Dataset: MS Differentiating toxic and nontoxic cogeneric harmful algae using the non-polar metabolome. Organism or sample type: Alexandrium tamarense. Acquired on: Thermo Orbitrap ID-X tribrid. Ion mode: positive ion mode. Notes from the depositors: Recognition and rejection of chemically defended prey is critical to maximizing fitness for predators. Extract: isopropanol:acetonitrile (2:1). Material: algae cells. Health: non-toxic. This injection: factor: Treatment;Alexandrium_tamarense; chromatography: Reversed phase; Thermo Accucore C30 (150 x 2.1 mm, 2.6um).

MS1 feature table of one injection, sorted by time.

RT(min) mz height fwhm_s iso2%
1.43 239.179 4.4e5 2 -
1.44 1043.555 2.6e6 3 21
1.44 257.190 1.5e6 3 -
1.44 493.280 1.5e6 4 4
1.44 511.290 1.4e6 3 -
1.44 1038.600 8.7e5 3 27
1.44 512.358 8.0e5 3 -
1.44 536.358 7.9e5 4 -
1.44 325.216 7.0e5 6 -
1.44 331.227 5.6e5 4 -
1.44 732.547 5.1e5 4 -
1.44 435.212 4.1e5 3 -
1.44 215.179 4.0e5 3 -
1.45 484.325 4.1e5 4 21
1.45 629.347 3.9e5 5 -
1.46 692.416 1.5e6 7 11
1.46 655.391 4.7e5 3 -
1.47 404.280 6.7e5 7 -
1.47 495.295 6.5e5 3 -
1.47 542.390 4.4e5 3 -
1.47 498.364 4.3e5 3 -
1.48 371.327 7.1e5 4 -
1.49 331.241 1.0e6 3 -
1.49 525.344 7.4e5 3 -
1.51 718.401 2.0e6 4 9
1.52 332.331 1.3e6 3 -
1.52 595.345 1.2e6 3 11
1.52 398.326 7.0e5 3 -
1.53 752.473 7.1e5 6 13
1.53 335.258 4.9e5 3 -
1.54 1047.586 1.1e6 3 -
1.54 388.212 9.8e5 3 -
1.54 644.385 4.1e5 3 -
1.55 513.306 1.6e6 3 -
1.55 259.206 9.8e5 3 -
1.55 348.253 6.4e5 3 -
1.55 333.242 5.9e5 3 -
1.56 303.195 9.9e5 3 -
1.56 267.172 5.8e5 3 -
1.56 354.984 5.7e5 3 -
1.57 996.623 8.1e5 3 -
1.57 365.269 5.0e5 3 -
1.57 400.306 1.6e6 4 -
1.57 562.359 1.5e6 3 -
1.57 923.678 1.3e6 2 -
1.57 323.222 5.8e5 2 -
1.57 413.230 4.9e5 3 -
1.57 305.211 4.7e5 3 -
1.57 646.326 4.6e5 4 -
1.57 790.589 4.6e5 3 -
1.57 945.660 4.0e5 2 -
1.57 946.663 3.9e5 2 -
1.57 173.448 3.8e5 3 -
1.58 907.698 1.2e6 3 22
1.59 476.358 1.1e6 3 -
1.59 929.680 5.2e5 3 19
1.60 332.331 3.6e6 3 -
1.60 313.143 4.0e5 3 -
1.61 316.321 3.6e6 3 -
1.61 355.224 1.9e6 3 -
1.61 442.329 7.0e5 3 -
1.61 662.390 5.9e5 3 -
1.61 456.345 5.8e5 2 -
1.62 584.356 7.0e5 3 -
1.62 854.453 5.7e5 6 -
1.62 640.369 4.7e5 3 -
1.63 546.364 1.2e6 4 -
1.63 634.416 4.8e5 3 -
1.64 708.411 2.4e6 3 -
1.64 428.337 1.5e6 3 -
1.64 309.206 1.4e6 4 -
1.64 341.232 1.3e6 3 -
1.64 442.353 1.1e6 3 -
1.64 337.237 1.0e6 3 -
1.64 277.180 7.6e5 3 -
1.64 928.621 7.1e5 3 -
1.64 574.395 7.0e5 3 -
1.64 358.259 4.8e5 3 -
1.65 472.340 2.0e6 3 -
1.65 680.379 1.8e6 4 -
1.65 884.594 1.3e6 4 25
1.65 684.432 9.3e5 4 -
1.65 514.387 7.9e5 3 -
1.65 420.311 4.2e5 6 -
1.66 814.521 2.8e6 3 9
1.66 819.476 2.8e6 3 10
1.66 840.568 2.3e6 3 17
1.66 299.162 1.7e6 3 -
1.66 443.288 1.1e6 4 -
1.66 842.552 5.1e5 2 -
1.67 796.542 3.6e6 3 9
1.67 487.351 8.7e5 3 18
1.68 205.086 1.3e6 3 -
1.68 868.469 1.2e6 4 15
1.68 994.537 9.9e5 7 22
1.68 301.141 9.2e5 3 -
1.68 512.379 4.7e5 3 -
1.68 150.027 4.0e5 3 -
1.68 704.516 6.9e5 3 -
1.68 591.122 4.7e5 3 -
